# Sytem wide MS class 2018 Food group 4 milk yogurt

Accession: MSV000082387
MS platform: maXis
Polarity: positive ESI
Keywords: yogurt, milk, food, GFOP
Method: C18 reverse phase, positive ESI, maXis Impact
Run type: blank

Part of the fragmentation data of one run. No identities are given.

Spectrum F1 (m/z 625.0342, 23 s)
(622.0285 100) (623.0319 18) (540.0049 11) (558.0160 4) (477.9888 4)

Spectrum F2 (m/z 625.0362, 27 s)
(622.0290 100) (623.0317 17) (540.0059 11) (477.9892 5)

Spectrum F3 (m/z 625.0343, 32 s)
(622.0291 100) (623.0319 18) (540.0053 11) (477.9897 4)

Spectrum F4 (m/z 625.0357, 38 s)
(622.0287 100) (623.0322 18) (540.0056 11) (477.9898 4) (558.0169 4)

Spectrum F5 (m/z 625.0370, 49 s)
(622.0287 100) (623.0320 18) (540.0054 11) (477.9896 4)

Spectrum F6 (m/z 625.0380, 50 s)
(622.0287 100) (623.0318 17) (540.0061 12) (477.9893 5) (558.0161 4)

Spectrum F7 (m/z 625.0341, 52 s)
(622.0286 100) (623.0313 18) (540.0056 11) (477.9895 4)

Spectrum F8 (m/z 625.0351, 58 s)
(622.0292 100) (623.0319 17) (540.0065 12) (477.9891 5) (558.0164 4)

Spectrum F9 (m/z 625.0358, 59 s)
(622.0287 100) (623.0320 17) (540.0054 12) (558.0148 4)

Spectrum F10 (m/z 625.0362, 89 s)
(622.0289 100) (623.0322 18) (540.0065 11) (477.9888 5)

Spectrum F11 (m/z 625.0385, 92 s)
(622.0291 100) (623.0320 18) (540.0058 11) (477.9890 5)

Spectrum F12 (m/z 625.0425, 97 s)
(622.0289 100) (623.0314 18) (540.0065 11) (477.9891 4)

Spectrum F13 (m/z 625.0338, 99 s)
(622.0287 100) (623.0323 18) (540.0062 12) (477.9892 5)

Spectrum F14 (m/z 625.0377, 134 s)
(622.0290 100) (623.0320 18) (540.0059 12) (477.9896 5)

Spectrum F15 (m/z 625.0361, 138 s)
(622.0290 100) (623.0325 18) (540.0063 13) (477.9901 5) (558.0158 5)

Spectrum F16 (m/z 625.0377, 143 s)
(622.0289 100) (623.0318 18) (540.0055 12) (558.0163 4) (477.9884 4)

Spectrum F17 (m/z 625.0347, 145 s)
(622.0286 100) (623.0319 17) (540.0057 10) (477.9885 5) (558.0159 4)

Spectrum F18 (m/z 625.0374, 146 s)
(622.0290 100) (623.0316 18) (540.0061 12) (477.9893 5) (558.0161 5)

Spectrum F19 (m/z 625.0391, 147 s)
(622.0292 100) (623.0323 18) (540.0059 11) (558.0179 4) (477.9897 4)

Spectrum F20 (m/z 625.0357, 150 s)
(622.0286 100) (623.0317 18) (540.0059 11) (477.9895 4)

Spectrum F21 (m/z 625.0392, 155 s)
(622.0294 100) (623.0327 17) (540.0067 11) (477.9899 5)

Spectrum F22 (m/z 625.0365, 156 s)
(622.0292 100) (623.0317 17) (540.0061 12) (477.9901 5) (558.0154 4)

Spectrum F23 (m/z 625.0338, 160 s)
(622.0286 100) (623.0315 18) (540.0050 11) (558.0164 4)

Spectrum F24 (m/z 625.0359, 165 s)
(622.0287 100) (623.0322 18) (540.0060 12) (477.9888 5) (558.0168 4)

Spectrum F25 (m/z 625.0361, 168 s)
(622.0290 100) (623.0320 18) (540.0061 11) (477.9890 4)

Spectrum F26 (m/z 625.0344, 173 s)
(622.0292 100) (623.0319 18) (540.0060 12)

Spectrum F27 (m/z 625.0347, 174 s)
(622.0285 100) (623.0314 18) (540.0059 11) (477.9893 4) (558.0165 4)

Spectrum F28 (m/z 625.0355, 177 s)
(622.0289 100) (623.0319 18) (540.0056 11) (477.9894 4) (558.0174 4)

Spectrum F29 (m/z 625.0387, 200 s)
(622.0292 100) (623.0325 18) (540.0060 11) (477.9893 4)

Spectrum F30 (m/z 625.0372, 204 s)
(622.0293 100) (623.0323 18) (540.0062 12) (477.9887 5) (558.0176 5)

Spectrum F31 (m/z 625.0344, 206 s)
(622.0288 100) (623.0320 18) (540.0059 11) (477.9882 5)

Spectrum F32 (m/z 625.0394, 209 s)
(622.0291 100) (623.0317 17) (540.0059 11) (477.9904 4)

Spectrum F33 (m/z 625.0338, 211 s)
(622.0291 100) (623.0319 18) (540.0065 11) (477.9884 5)

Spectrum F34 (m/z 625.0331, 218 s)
(622.0289 100) (623.0312 17) (540.0058 12)

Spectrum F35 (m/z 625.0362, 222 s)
(622.0292 100) (623.0318 19) (540.0056 12) (477.9900 4) (558.0180 4)

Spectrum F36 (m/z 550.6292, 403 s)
(550.6304 100) (493.9984 6)

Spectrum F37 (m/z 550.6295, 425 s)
(550.6281 100) (298.3467 5)

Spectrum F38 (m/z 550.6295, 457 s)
(550.6303 100) (298.3466 4)

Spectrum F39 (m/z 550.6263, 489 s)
(550.6288 100) (298.3486 5)

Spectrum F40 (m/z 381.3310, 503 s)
(381.3303 100) (129.0481 27) (145.0415 15) (363.3199 11) (131.0256 7) (127.0331 6) (365.2925 6) (348.2920 5)

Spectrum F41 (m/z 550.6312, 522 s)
(550.6305 100) (298.3448 4)

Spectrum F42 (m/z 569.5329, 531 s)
(569.5334 100) (283.2809 9) (117.0362 7) (317.2490 7) (282.2820 6) (313.2943 6) (311.3140 5) (131.0900 5) (310.3105 5)

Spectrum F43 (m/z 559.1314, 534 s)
(559.1317 100) (357.0685 10) (301.0596 6) (223.0644 5) (299.0623 4) (227.0391 4) (287.0061 4) (225.0486 4) (356.0705 3) (285.0087 3) (224.0642 3) (300.0611 3) (358.0679 2) (355.0691 2) (286.0094 1) (283.0513 1) (226.0441 1) (281.0504 1) (302.0588 1) (268.9998 1) (373.0954 1) (359.0620 1)

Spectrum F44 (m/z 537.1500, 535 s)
(355.0696 100) (285.0086 74) (299.0625 66) (223.0644 58) (225.0430 55) (356.0704 39) (286.0089 19) (300.0634 19) (357.0677 18) (371.1005 16) (267.0001 15) (287.0062 12) (224.0625 12) (281.0507 11) (73.0481 10) (226.0435 10) (301.0574 9) (359.0290 8) (227.0424 8) (91.0586 8) (373.0852 7) (167.0565 7)

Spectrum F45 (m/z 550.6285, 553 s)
(550.6296 100) (298.3471 4)

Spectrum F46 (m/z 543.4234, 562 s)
(543.4262 100) (528.4797 5)

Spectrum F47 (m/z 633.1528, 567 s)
(633.1487 100) (357.0704 14) (223.0643 6) (361.0181 5) (358.0649 4) (373.0970 4) (225.0437 4) (224.0685 4)

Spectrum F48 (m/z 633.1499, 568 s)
(633.1494 100) (357.0685 11) (223.0632 5) (299.0612 5) (355.0709 5) (301.0591 5) (285.0091 4) (356.0703 4) (300.0633 3) (225.0461 3) (358.0704 3) (287.0068 3) (361.0294 3) (373.0986 2) (286.0068 2) (359.0313 2) (360.0294 2) (226.0452 2) (224.0652 2) (227.0401 2) (283.0460 2) (371.1019 1)

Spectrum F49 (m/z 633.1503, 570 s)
(633.1498 100) (357.0685 11) (301.0597 7) (355.0711 6) (299.0621 6) (223.0643 5) (356.0709 4) (285.0100 4) (287.0065 4) (225.0470 4) (361.0273 4) (300.0619 3) (358.0692 3) (227.0395 3) (373.0989 3) (286.0105 2) (224.0653 2) (359.0265 2) (360.0275 1) (431.0899 1) (226.0436 1) (73.0475 1)

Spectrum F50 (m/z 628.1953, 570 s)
(355.0698 100) (299.0622 60) (223.0636 47) (285.0102 44) (225.0432 36) (356.0702 35) (359.0278 28) (371.1021 21) (357.0682 19) (300.0611 17) (281.0520 13) (286.0094 12) (224.0632 12) (301.0605 9) (266.9986 9) (429.0884 9) (360.0302 9) (372.1031 8) (287.0065 8) (167.0563 7) (297.0824 7) (226.0450 6)

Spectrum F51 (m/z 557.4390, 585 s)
(557.4413 100) (555.4225 10) (413.2721 4)

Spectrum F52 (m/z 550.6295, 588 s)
(550.6276 100) (173.9892 3)

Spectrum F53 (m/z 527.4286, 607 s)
(527.4301 100) (524.6083 11) (525.4066 9) (190.9001 5) (525.2883 5)

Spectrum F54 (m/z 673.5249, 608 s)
(673.5223 100) (151.0098 5)

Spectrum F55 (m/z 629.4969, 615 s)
(629.4962 100) (627.4938 6)

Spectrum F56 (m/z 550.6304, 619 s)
(550.6296 100) (548.6061 4)

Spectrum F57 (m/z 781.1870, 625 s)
(781.1895 100) (357.0689 6) (299.0616 5) (355.0681 5) (301.0625 5) (223.0624 4) (373.1007 4) (360.0316 4) (356.0714 3) (285.0086 3) (361.0225 3) (225.0435 3) (372.1024 2) (431.0875 2) (302.0645 2) (224.0674 2) (297.0784 2) (300.0629 2) (359.0277 2) (371.0990 2)

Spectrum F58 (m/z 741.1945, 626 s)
(299.0621 100) (359.0293 52) (415.0373 36) (225.0442 28) (300.0625 27) (355.0675 26) (239.0954 25) (149.0442 25) (167.0556 25) (360.0314 24) (344.9769 16) (281.0537 14) (301.0609 13) (429.0891 12) (416.0411 12) (285.0115 11) (341.0219 9) (361.0302 9) (503.1076 9) (73.0490 7) (356.0708 6) (240.0957 6)

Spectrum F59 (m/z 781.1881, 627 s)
(781.1881 100) (355.0694 7) (357.0682 6) (356.0717 5) (299.0623 4) (359.0294 4) (301.0607 3) (361.0269 3) (223.0632 3) (300.0621 3) (285.0091 2) (360.0296 2) (225.0450 2) (373.1020 2) (371.1019 2) (431.0862 2) (286.0118 2) (287.0073 2) (358.0668 2) (372.1051 2) (430.0889 1) (429.0918 1)

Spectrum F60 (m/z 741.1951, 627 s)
(299.0620 100) (359.0287 57) (167.0559 32) (239.0949 29) (300.0626 28) (415.0371 28) (149.0445 28) (225.0433 24) (355.0699 20) (281.0515 19) (360.0294 19) (344.9765 16) (301.0608 13) (285.0098 13) (429.0879 11) (361.0267 11) (416.0371 10) (341.0185 10) (221.0854 8) (417.0346 7) (356.0699 7) (147.0649 7)
